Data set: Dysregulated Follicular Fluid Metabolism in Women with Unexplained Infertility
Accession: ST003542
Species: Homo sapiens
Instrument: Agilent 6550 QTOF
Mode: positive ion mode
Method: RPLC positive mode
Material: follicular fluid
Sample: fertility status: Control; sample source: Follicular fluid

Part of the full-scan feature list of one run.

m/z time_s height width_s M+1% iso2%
124.081 1214 3.6e2 14 - -
352.337 1214 3.2e2 14 - -
360.701 1214 3.1e2 11 - -
125.095 1215 7.8e2 15 - -
197.077 1215 5.3e2 9 - -
167.033 1215 4.3e2 29 - -
196.067 1215 4.1e2 10 - -
156.031 1215 3.5e2 12 - -
159.972 1215 3.3e2 30 - -
345.166 1215 2.9e2 5 - -
162.063 1216 6.7e2 11 - -
101.021 1216 4.2e2 13 - -
164.045 1216 3.7e2 8 - -
265.250 1216 3.6e2 35 - -
168.050 1216 3.4e2 14 - -
317.010 1216 2.9e2 8 - -
200.000 1217 7.0e2 28 - -
143.106 1217 6.8e2 13 - -
237.061 1217 5.3e2 50 - -
117.994 1217 3.9e2 34 - -
195.134 1218 6.6e2 26 - -
113.132 1218 5.3e2 11 - -
150.056 1218 4.8e2 39 - -
195.035 1218 4.2e2 39 - -
102.948 1218 4.0e2 33 - -
155.105 1219 6.2e2 7 - -
166.050 1219 5.6e2 108 - -
211.090 1219 4.4e2 9 - -
160.095 1219 3.9e2 14 - -
146.060 1222 7.8e2 8 - -
255.046 1222 4.8e2 41 - -
199.045 1222 4.5e2 14 - -
176.104 1222 4.0e2 13 - -
120.050 1224 9.5e2 12 - -
199.093 1224 6.0e2 63 - -
103.054 1224 5.5e2 70 - -
120.100 1224 4.9e2 12 - -
176.102 1224 4.6e2 42 - -
141.983 1224 4.1e2 21 - -
182.015 1224 3.9e2 27 - -
151.047 1224 3.4e2 15 - -
540.590 1224 2.5e2 12 - -
147.053 1225 1.2e3 44 - -
326.293 1225 4.7e2 42 - -
209.152 1225 3.7e2 21 - -
125.041 1225 3.6e2 7 - -
235.167 1225 3.1e2 9 - -
147.044 1226 1.2e3 6 - -
195.099 1226 7.2e2 33 - -
123.043 1226 6.3e2 9 - -
147.116 1226 4.7e2 29 - -
148.040 1226 4.7e2 8 - -
115.075 1226 4.6e2 44 - -
202.999 1226 4.4e2 7 - -
198.093 1226 4.3e2 11 - -
155.041 1226 4.1e2 25 - -
192.928 1227 5.3e2 42 - -
399.308 1227 4.3e2 31 - -
223.131 1227 3.7e2 7 - -
177.126 1227 3.3e2 17 - -
252.899 1227 2.9e2 9 - -
120.087 1228 9.8e2 24 - -
128.068 1229 7.4e2 76 - -
223.093 1229 4.8e2 65 - -
201.125 1229 4.8e2 79 - -
148.059 1229 4.2e2 10 - -
169.122 1229 3.8e2 5 - -
265.060 1229 3.1e2 9 - -
237.065 1229 2.9e2 10 - -
240.051 1229 2.8e2 10 - -
225.109 1230 6.0e2 70 - -
174.055 1230 4.9e2 6 - -
211.088 1230 4.1e2 11 - -
418.660 1230 3.2e2 12 - -
231.083 1231 4.7e2 15 - -
223.061 1231 3.9e2 27 - -
364.721 1231 3.8e2 42 - -
434.854 1231 3.4e2 20 - -
221.153 1231 2.9e2 12 - -
215.087 1233 6.5e2 73 - -
137.066 1235 1.0e3 16 - -
253.214 1235 4.6e2 56 - -
147.023 1235 4.4e2 24 - -
143.082 1235 4.2e2 40 - -
179.142 1235 3.5e2 13 - -
258.926 1235 2.9e2 15 - -
197.058 1236 3.8e2 8 - -
169.048 1236 3.4e2 14 - -
267.076 1236 3.1e2 10 - -
100.956 1236 2.5e2 10 - -
161.059 1237 8.2e2 109 - -
134.060 1237 5.6e2 100 - -
279.230 1237 5.5e2 111 - -
316.968 1237 4.4e2 15 - -
165.064 1237 3.8e2 7 - -
191.105 1237 3.4e2 15 - -
158.153 1237 3.1e2 18 - -
145.067 1238 8.6e2 70 - -
114.061 1238 4.9e2 40 - -
265.250 1238 4.4e2 15 - -
200.002 1238 4.3e2 5 - -
188.089 1238 4.3e2 12 - -
254.822 1238 3.8e2 35 - -
197.075 1238 3.7e2 15 - -
136.965 1238 3.3e2 6 - -
143.106 1238 3.2e2 22 - -
149.069 1239 1.1e3 27 - -
424.676 1239 5.9e2 177 - -
191.080 1239 5.3e2 64 - -
155.107 1239 5.3e2 27 - -
245.099 1239 5.2e2 26 - -
181.121 1239 4.8e2 39 - -
206.986 1239 4.4e2 16 - -
161.038 1240 6.0e2 51 - -
118.065 1240 4.5e2 10 - -
205.046 1240 3.6e2 10 - -
148.095 1240 3.5e2 18 - -
146.060 1241 7.1e2 9 - -
193.048 1241 6.2e2 55 - -
144.998 1241 3.9e2 6 - -
385.343 1241 3.6e2 14 - -
185.116 1241 3.5e2 16 - -
146.066 1242 7.0e2 29 - -
117.994 1242 4.6e2 64 - -
175.074 1242 4.3e2 30 - -
622.025 1242 3.6e2 14 - -
166.086 1244 6.6e2 134 - -
201.073 1244 5.6e2 12 - -
240.085 1244 4.1e2 11 - -
187.064 1246 7.4e2 17 - -
164.050 1246 5.4e2 8 - -
130.085 1246 5.3e2 94 - -
248.805 1246 4.3e2 25 - -
364.721 1246 3.1e2 9 - -
147.044 1247 1.6e3 41 - -
108.054 1247 8.8e2 14 - -
112.084 1247 5.7e2 8 - -
352.337 1247 2.9e2 19 - -
125.059 1248 9.4e2 132 - -
209.115 1248 5.3e2 15 - -
112.977 1248 4.9e2 22 - -
193.084 1248 4.6e2 35 - -
169.122 1248 4.1e2 14 - -
165.127 1248 3.9e2 8 - -
215.084 1249 4.9e2 14 - -
205.084 1249 4.8e2 7 - -
261.128 1249 4.7e2 5 - -
198.090 1249 4.3e2 7 - -
182.016 1249 3.6e2 10 - -
297.238 1249 3.5e2 11 - -
204.082 1249 2.6e2 13 - -
167.070 1250 6.5e2 39 - -
145.046 1251 5.1e2 18 - -
102.054 1251 4.9e2 114 - -
196.072 1251 3.4e2 11 - -
125.095 1252 8.1e2 5 - -
146.091 1252 4.3e2 14 - -
178.121 1252 4.1e2 61 - -
185.040 1252 2.6e2 14 - -
105.034 1253 4.0e2 6 - -
196.863 1253 3.9e2 13 - -
326.292 1253 3.7e2 13 - -
149.066 1255 1.1e3 14 - -
171.061 1255 7.0e2 18 - -
153.058 1255 6.1e2 15 - -
255.230 1255 4.7e2 71 - -
399.361 1255 4.3e2 23 - -
206.985 1255 4.3e2 17 - -
196.063 1255 3.5e2 12 - -
165.053 1257 6.9e2 12 - -
173.059 1257 4.9e2 18 - -
253.105 1257 3.9e2 12 - -
482.634 1257 3.3e2 14 - -
215.124 1257 2.5e2 11 - -
137.043 1258 6.9e2 48 - -
137.023 1258 5.3e2 33 - -
199.047 1258 4.8e2 12 - -
922.003 1258 4.3e2 34 - -
238.062 1258 4.0e2 9 - -
110.070 1259 1.4e3 29 - -
199.094 1259 5.5e2 70 - -
223.129 1259 3.6e2 5 - -
418.660 1259 3.5e2 15 - -
245.076 1259 3.5e2 9 - -
257.060 1260 5.7e2 13 - -
151.038 1260 5.0e2 26 - -
147.023 1260 3.6e2 13 - -
231.055 1260 2.9e2 5 - -
123.043 1261 7.7e2 68 - -
208.954 1261 4.8e2 69 - -
164.053 1261 4.4e2 6 - -
140.069 1261 4.4e2 24 - -
145.965 1261 3.8e2 21 - -
147.116 1261 3.7e2 17 - -
168.050 1261 3.5e2 17 - -
108.067 1262 1.5e3 24 - -
124.084 1262 5.1e2 14 - -
265.251 1262 3.3e2 6 - -
542.589 1262 3.0e2 14 - -
162.058 1263 6.3e2 6 - -
